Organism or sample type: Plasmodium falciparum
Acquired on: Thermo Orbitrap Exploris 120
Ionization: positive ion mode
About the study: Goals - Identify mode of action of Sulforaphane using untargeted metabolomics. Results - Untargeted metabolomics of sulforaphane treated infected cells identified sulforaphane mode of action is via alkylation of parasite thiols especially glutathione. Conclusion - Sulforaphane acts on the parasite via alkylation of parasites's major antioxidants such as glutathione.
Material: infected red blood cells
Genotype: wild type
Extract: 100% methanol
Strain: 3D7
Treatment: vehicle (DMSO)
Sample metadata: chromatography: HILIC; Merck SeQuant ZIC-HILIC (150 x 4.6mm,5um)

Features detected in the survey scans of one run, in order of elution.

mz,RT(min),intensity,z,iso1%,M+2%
340.273,14.93,5.2e5,-,-,-
180.105,14.93,4.9e5,-,-,-
461.139,14.93,4.5e5,-,-,-
227.183,14.93,2.7e5,-,-,-
229.182,14.93,2.6e5,-,-,-
453.316,14.93,2.6e5,-,-,-
72.044,14.96,9.0e5,-,-,-
702.497,14.96,7.7e5,1,29,-
252.049,14.96,3.6e5,-,-,-
475.873,14.96,2.6e5,2,60,-
537.137,14.96,2.5e5,-,-,-
724.570,14.97,1.7e6,-,-,-
351.251,14.97,1.1e6,2,38,-
326.049,14.97,9.9e5,1,7,10
251.054,14.97,4.9e5,-,-,-
146.165,14.97,3.5e5,-,-,-
309.166,14.99,4.6e5,-,-,-
340.246,14.99,3.6e5,-,-,-
195.123,14.99,2.9e5,-,-,-
175.144,15.00,1.0e6,1,12,-
298.187,15.02,8.0e5,1,19,-
100.112,15.02,5.3e5,-,-,-
252.163,15.03,1.2e6,2,22,-
194.084,15.05,2.2e5,-,-,-
413.790,15.07,4.6e5,2,33,-
167.093,15.07,2.9e5,-,-,-
412.797,15.07,2.7e5,-,-,-
133.133,15.08,6.2e5,-,-,-
130.086,15.08,5.5e5,-,-,-
168.086,15.08,2.4e5,-,-,-
104.114,15.11,2.2e5,-,-,-
104.112,15.13,3.0e5,-,-,-
123.040,15.13,2.9e5,-,-,-
556.443,15.14,4.9e5,1,32,-
189.155,15.14,2.2e5,-,-,-
240.096,15.14,2.2e5,-,-,-
72.044,15.16,8.1e5,-,-,-
105.104,15.16,5.5e5,-,-,-
97.991,15.16,2.3e5,-,-,-
227.183,15.16,2.3e5,-,-,-
257.153,15.19,3.0e5,-,-,-
342.855,15.19,2.7e5,-,-,-
104.109,15.20,1.2e6,-,-,-
104.103,15.20,3.0e5,-,-,-
337.899,15.22,1.3e6,-,-,-
104.111,15.22,2.9e5,-,-,-
374.237,15.24,2.0e6,-,-,-
72.081,15.25,1.1e6,-,-,-
117.139,15.25,6.7e5,-,-,-
149.128,15.25,3.5e5,-,-,-
88.112,15.25,3.0e5,-,-,-
340.246,15.25,2.4e5,-,-,-
227.168,15.25,2.4e5,-,-,-
116.070,15.27,6.3e5,-,-,-
212.088,15.27,2.3e5,-,-,-
432.307,15.28,2.0e6,-,-,-
300.265,15.28,4.8e5,-,-,-
446.323,15.28,2.6e5,-,-,-
726.576,15.28,2.3e5,-,-,-
310.075,15.30,4.1e5,-,-,-
340.275,15.30,2.8e5,-,-,-
180.105,15.31,4.4e5,-,-,-
116.071,15.33,1.3e6,1,7,-
234.077,15.33,9.6e5,-,-,-
395.215,15.33,2.8e5,1,23,-
344.185,15.33,2.3e5,-,-,-
115.087,15.34,5.1e5,-,-,-
272.233,15.36,9.7e5,-,-,-
419.295,15.36,3.3e5,-,-,-
72.081,15.37,1.0e6,-,-,-
257.153,15.37,3.4e5,-,-,-
194.085,15.37,3.2e5,-,-,-
514.858,15.44,7.9e5,-,-,-
519.814,15.44,3.1e5,-,-,-
284.870,15.44,2.7e5,-,-,-
497.832,15.44,2.3e5,-,-,-
278.862,15.44,2.3e5,-,-,-
262.888,15.45,9.3e5,-,-,-
274.959,15.45,3.6e5,-,-,-
209.165,15.48,2.8e5,-,-,-
118.086,15.50,2.1e6,-,-,-
89.071,15.59,1.5e6,-,-,-
104.107,15.64,1.0e6,-,-,-
130.086,15.71,1.3e6,-,-,-
84.081,15.74,7.1e5,-,-,-
434.199,15.79,5.4e5,1,18,10
130.086,15.80,2.0e6,1,7,-
84.081,15.80,8.2e5,1,8,-
189.135,15.80,3.3e5,-,-,-
250.051,15.88,5.9e5,-,-,-
166.089,16.05,2.0e6,-,-,-
280.121,16.05,2.4e5,-,-,-
118.086,16.11,2.0e6,-,-,-
166.089,16.13,2.0e6,-,-,-
118.086,16.18,1.9e6,-,-,-
214.091,16.18,1.5e6,-,-,-
166.089,16.24,2.0e6,-,-,-
212.088,16.24,2.8e5,-,-,-
182.084,16.24,2.5e5,-,-,-
102.055,16.25,6.8e5,-,-,-
115.123,16.33,2.2e5,-,-,-
72.081,16.35,8.2e5,-,-,-
89.071,16.36,1.3e6,-,-,-
175.119,16.38,1.7e6,-,-,-
74.060,16.42,4.8e5,-,-,-
100.112,16.44,4.8e5,-,-,-
72.081,16.45,9.1e5,-,-,-
212.088,16.45,5.4e5,-,-,-
214.091,16.49,2.3e6,-,-,-
418.291,16.52,1.5e6,-,-,-
460.338,16.56,3.3e5,-,-,-
175.113,16.58,4.1e5,-,-,-
175.114,16.62,5.0e5,-,-,-
597.295,16.64,2.7e5,1,25,-
175.123,16.66,3.6e5,-,-,-
349.231,16.67,3.1e5,-,-,-
176.116,16.69,1.0e6,1,9,-
175.124,16.69,6.2e5,-,-,-
462.205,16.69,5.3e5,1,24,12
158.092,16.69,4.1e5,-,-,-
472.358,16.69,2.4e5,-,-,-
157.108,16.69,2.2e5,-,-,-
116.071,16.70,6.7e5,-,-,-
194.084,16.70,3.4e5,-,-,-
130.097,16.70,3.0e5,-,-,-
375.240,16.70,2.6e5,-,-,-
88.076,16.72,1.1e6,1,6,5
89.071,16.72,1.1e6,1,5,-
72.081,16.72,9.8e5,-,-,-
197.101,16.72,2.6e5,-,-,-
195.123,16.73,4.1e5,-,-,-
83.060,16.73,3.3e5,-,-,-
87.092,16.79,3.4e5,-,-,-
433.310,16.84,4.4e5,-,-,-
127.098,16.86,3.7e5,-,-,-
100.039,16.86,2.2e5,-,-,-
75.100,16.87,2.4e5,-,-,-
171.113,16.92,2.0e6,-,-,-
89.071,16.92,1.4e6,-,-,-
128.071,16.92,6.9e5,-,-,-
113.107,16.92,6.5e5,-,-,-
146.081,16.92,2.8e5,-,-,-
111.055,16.92,2.5e5,-,-,-
301.179,16.92,2.3e5,-,-,-
102.055,17.01,1.1e6,-,-,-
166.089,17.02,1.6e6,-,-,-
212.088,17.02,6.8e5,-,-,-
284.197,17.04,5.6e5,1,16,-
168.069,17.06,2.6e5,-,-,-
171.113,17.07,2.1e6,-,-,-
89.071,17.12,1.2e6,-,-,-
123.055,17.12,1.0e6,-,-,-
72.081,17.12,9.4e5,-,-,-
76.076,17.12,5.7e5,-,-,-
190.107,17.12,2.3e5,-,-,-
171.113,17.13,2.2e6,-,-,-
104.071,17.13,1.3e6,1,6,-
289.093,17.13,4.6e5,-,-,-
241.155,17.13,4.1e5,-,-,-
122.081,17.15,6.8e5,-,-,-
333.169,17.16,2.3e5,-,-,-
166.089,17.18,1.7e6,-,-,-
239.139,17.19,6.2e5,-,-,-
186.124,17.21,4.7e5,-,-,-
89.071,17.23,1.2e6,-,-,-
86.060,17.23,2.9e5,-,-,-
290.089,17.26,7.2e5,-,-,-
74.060,17.29,5.2e5,-,-,-
213.095,17.30,7.1e5,-,-,-
212.105,17.33,2.3e5,-,-,-
171.113,17.36,2.3e6,-,-,-
213.092,17.36,2.4e5,-,-,-
214.099,17.38,7.5e5,-,-,-
271.144,17.38,2.3e5,-,-,-
212.103,17.39,7.8e5,-,-,-
257.153,17.44,1.4e6,-,-,-
212.088,17.44,9.3e5,-,-,-
172.116,17.44,2.4e5,-,-,-
212.105,17.46,3.3e5,-,-,-
215.094,17.50,3.6e5,-,-,-
756.449,17.56,2.6e5,-,-,-
445.165,17.58,2.2e5,-,-,-
194.084,17.63,4.8e5,-,-,-
722.020,17.63,2.9e5,-,-,-
307.212,17.64,6.8e5,2,37,-
756.783,17.64,3.1e5,-,-,-
97.076,17.64,2.7e5,-,-,-
722.338,17.66,3.3e5,-,-,-
794.119,17.66,2.3e5,-,-,-
234.077,17.67,1.1e6,-,-,-
250.051,17.67,6.1e5,-,-,-
412.797,17.67,5.8e5,-,-,-
212.100,17.69,6.6e5,-,-,-
166.050,17.69,4.9e5,-,-,-
756.496,17.69,4.2e5,-,-,-
690.889,17.69,3.2e5,-,-,-
212.106,17.69,2.9e5,-,-,-
526.373,17.70,5.7e5,-,-,-
268.154,17.70,4.5e5,-,-,-
356.243,17.70,3.3e5,-,-,-
211.108,17.70,3.1e5,-,-,-
183.065,17.70,2.8e5,-,-,-
836.232,17.70,2.6e5,-,-,-
165.055,17.70,2.2e5,-,-,-
226.180,17.72,2.0e6,-,-,-
102.055,17.72,1.6e6,-,-,-
340.249,17.72,1.3e6,1,22,-
277.180,17.72,7.5e5,1,19,-
722.201,17.72,4.1e5,-,-,-
503.298,17.72,3.9e5,-,-,-
289.249,17.72,3.7e5,-,-,-
295.190,17.72,3.5e5,-,-,-
413.298,17.72,2.9e5,-,-,-
836.179,17.72,2.7e5,-,-,-
756.687,17.72,2.7e5,-,-,-
239.128,17.72,2.7e5,-,-,-
332.207,17.72,2.4e5,-,-,-
139.050,17.72,2.4e5,-,-,-
221.117,17.72,2.2e5,-,-,-
459.272,17.73,4.7e5,-,-,-
794.271,17.73,4.2e5,-,-,-
415.246,17.73,3.9e5,-,-,-
794.371,17.75,4.7e5,-,-,-
311.185,17.75,4.1e5,-,-,-
756.592,17.75,3.9e5,-,-,-
382.780,17.75,2.6e5,-,-,-
662.145,17.75,2.2e5,-,-,-
223.097,17.76,8.5e5,-,-,-
794.171,17.76,4.8e5,-,-,-
882.467,17.76,2.3e5,-,-,-
149.023,17.78,1.2e6,-,-,-
836.074,17.78,8.9e5,-,-,-
756.402,17.78,8.2e5,-,-,-
756.448,17.78,5.4e5,-,-,-
254.175,17.78,4.9e5,-,-,-
836.021,17.78,4.7e5,-,-,-
327.008,17.79,2.0e6,-,-,-
324.217,17.79,1.6e6,-,-,-
794.473,17.79,1.3e6,-,-,-
413.289,17.79,1.3e6,2,48,-
222.149,17.79,9.7e5,-,-,-
238.180,17.79,8.5e5,-,-,-
882.521,17.79,7.6e5,-,-,-
300.265,17.79,7.4e5,-,-,-
253.191,17.79,7.3e5,-,-,-
177.055,17.79,6.5e5,-,-,-
331.002,17.79,5.0e5,-,-,-
310.202,17.79,4.6e5,-,-,-
388.212,17.79,4.6e5,-,-,-
199.169,17.79,4.4e5,-,-,-
836.125,17.79,4.0e5,-,-,-
236.164,17.79,3.9e5,-,-,-
163.075,17.79,3.8e5,-,-,-
270.243,17.79,3.6e5,-,-,-
205.086,17.79,3.4e5,-,-,-
438.369,17.79,3.3e5,-,-,-
255.232,17.79,3.1e5,-,-,-
298.249,17.79,2.6e5,-,-,-
278.211,17.81,2.2e6,1,25,-
329.005,17.81,1.7e6,-,-,-
192.138,17.81,1.6e6,-,-,-
428.276,17.81,1.5e6,1,30,-
230.248,17.81,1.2e6,-,-,-
208.170,17.81,1.1e6,-,-,-
323.270,17.81,9.1e5,-,-,-
197.129,17.81,8.9e5,-,-,-
244.191,17.81,8.4e5,-,-,-
194.154,17.81,7.2e5,-,-,-
292.191,17.81,6.1e5,-,-,-
280.264,17.81,6.0e5,-,-,-
158.154,17.81,5.9e5,-,-,-
272.258,17.81,5.7e5,-,-,-
234.185,17.81,5.7e5,-,-,-
403.233,17.81,5.6e5,-,-,-
340.775,17.81,5.3e5,-,-,-
224.165,17.81,4.9e5,-,-,-
411.322,17.81,4.6e5,-,-,-
891.365,17.81,3.7e5,-,-,-
526.432,17.81,3.4e5,-,-,-
348.217,17.81,3.3e5,-,-,-
298.274,17.81,3.3e5,-,-,-
269.211,17.81,2.7e5,-,-,-
383.218,17.82,1.7e6,-,-,-
243.207,17.82,1.1e6,-,-,-
371.265,17.82,1.0e6,-,-,-
228.196,17.82,1.0e6,-,-,-
228.150,17.82,9.2e5,-,-,-
290.186,17.82,6.7e5,-,-,-
223.181,17.82,6.4e5,-,-,-
542.395,17.82,6.3e5,-,-,-
238.099,17.82,6.3e5,-,-,-
654.014,17.82,5.7e5,-,-,-
343.154,17.82,5.7e5,-,-,-
220.133,17.82,5.6e5,-,-,-
235.180,17.82,5.6e5,-,-,-
365.207,17.82,5.5e5,-,-,-
295.238,17.82,4.4e5,-,-,-
216.196,17.82,4.3e5,-,-,-
294.206,17.82,4.3e5,-,-,-
313.176,17.82,4.2e5,-,-,-
372.066,17.82,4.1e5,-,-,-
308.091,17.82,4.0e5,-,-,-
374.063,17.82,4.0e5,-,-,-
296.258,17.82,3.8e5,-,-,-
210.168,17.82,3.8e5,-,-,-
193.134,17.82,3.3e5,-,-,-
173.165,17.82,3.1e5,-,-,-
286.310,17.84,9.1e5,-,-,-
308.280,17.84,8.5e5,-,-,-
238.144,17.84,6.9e5,-,-,-
227.188,17.84,5.2e5,-,-,-
275.175,17.84,5.0e5,-,-,-
360.181,17.84,4.7e5,-,-,-
288.253,17.84,4.4e5,-,-,-
299.221,17.84,4.3e5,-,-,-
247.227,17.84,3.9e5,-,-,-
537.166,17.84,3.7e5,-,-,-
336.311,17.84,3.6e5,-,-,-
371.327,17.84,3.6e5,-,-,-
285.181,17.84,3.5e5,-,-,-
231.170,17.84,3.1e5,-,-,-
227.200,17.84,2.9e5,-,-,-
316.260,17.84,2.8e5,-,-,-
614.421,17.86,1.0e6,1,28,-
663.019,17.86,6.7e5,-,-,-
229.191,17.86,5.9e5,-,-,-
285.254,17.86,5.0e5,-,-,-
813.547,17.86,4.2e5,-,-,-
791.563,17.87,1.0e6,-,-,-
216.232,17.87,7.3e5,-,-,-
303.207,17.87,6.1e5,-,-,-
291.253,17.87,5.6e5,-,-,-
453.277,17.87,3.6e5,-,-,-
384.221,17.87,3.5e5,-,-,-
239.175,17.87,2.6e5,-,-,-
343.296,17.89,2.2e6,-,-,-
227.181,17.89,1.6e6,-,-,-
212.165,17.89,4.3e5,-,-,-
210.185,17.89,4.3e5,-,-,-
475.873,17.90,9.4e5,2,45,-
620.484,17.90,9.1e5,-,-,-
247.181,17.90,7.3e5,-,-,-
624.236,17.90,6.4e5,-,-,-
703.575,17.90,6.3e5,-,-,-
526.874,17.90,5.6e5,-,-,-
342.077,17.90,5.3e5,-,-,-
230.175,17.90,5.0e5,-,-,-
399.251,17.90,4.5e5,-,-,-
678.516,17.90,4.4e5,-,-,-
95.060,17.90,4.3e5,-,-,-
335.279,17.90,4.1e5,-,-,-
391.296,17.90,4.0e5,-,-,-
201.160,17.90,3.0e5,-,-,-
658.717,17.90,2.5e5,-,-,-
352.306,17.92,1.3e6,-,-,-
114.091,17.92,7.6e5,-,-,-
250.180,17.92,4.9e5,-,-,-
163.133,17.92,3.5e5,-,-,-
231.186,17.92,3.3e5,-,-,-
214.180,17.92,2.6e5,-,-,-
228.173,17.93,1.7e6,-,-,-
500.408,17.93,6.0e5,-,-,-
344.299,17.93,5.4e5,-,-,-
113.071,17.93,3.4e5,-,-,-
340.274,17.95,1.3e6,-,-,-
396.332,17.95,1.1e6,-,-,-
842.345,17.95,9.4e5,-,-,-
640.805,17.95,5.7e5,-,-,-
618.893,17.95,5.1e5,-,-,-
882.607,17.95,4.9e5,-,-,-
187.144,17.95,3.7e5,-,-,-
528.410,17.95,2.8e5,-,-,-
446.323,17.96,1.7e6,-,-,-
667.119,17.96,8.9e5,-,-,-
453.308,17.96,8.7e5,-,-,-
463.352,17.96,7.3e5,-,-,-
187.126,17.96,5.9e5,-,-,-
100.076,17.96,3.9e5,-,-,-
225.196,17.96,3.0e5,-,-,-
227.168,17.98,1.6e6,-,-,-
619.479,17.98,1.5e6,-,-,-
636.804,17.98,4.4e5,-,-,-
503.298,17.98,3.6e5,-,-,-
248.165,17.99,1.2e6,-,-,-
453.295,17.99,1.1e6,-,-,-
453.401,17.99,1.0e6,-,-,-
703.499,17.99,7.4e5,-,-,-
207.124,17.99,5.8e5,-,-,-
671.523,17.99,5.5e5,-,-,-
243.170,17.99,5.5e5,-,-,-
342.265,17.99,4.3e5,-,-,-
348.257,18.01,8.3e5,-,-,-
705.111,18.01,7.5e5,-,-,-
440.358,18.01,7.3e5,-,-,-
627.597,18.01,7.1e5,-,-,-
680.832,18.01,6.2e5,-,-,-
715.117,18.01,5.5e5,-,-,-
383.296,18.01,5.4e5,-,-,-
113.337,18.01,5.0e5,-,-,-
467.324,18.01,4.6e5,-,-,-
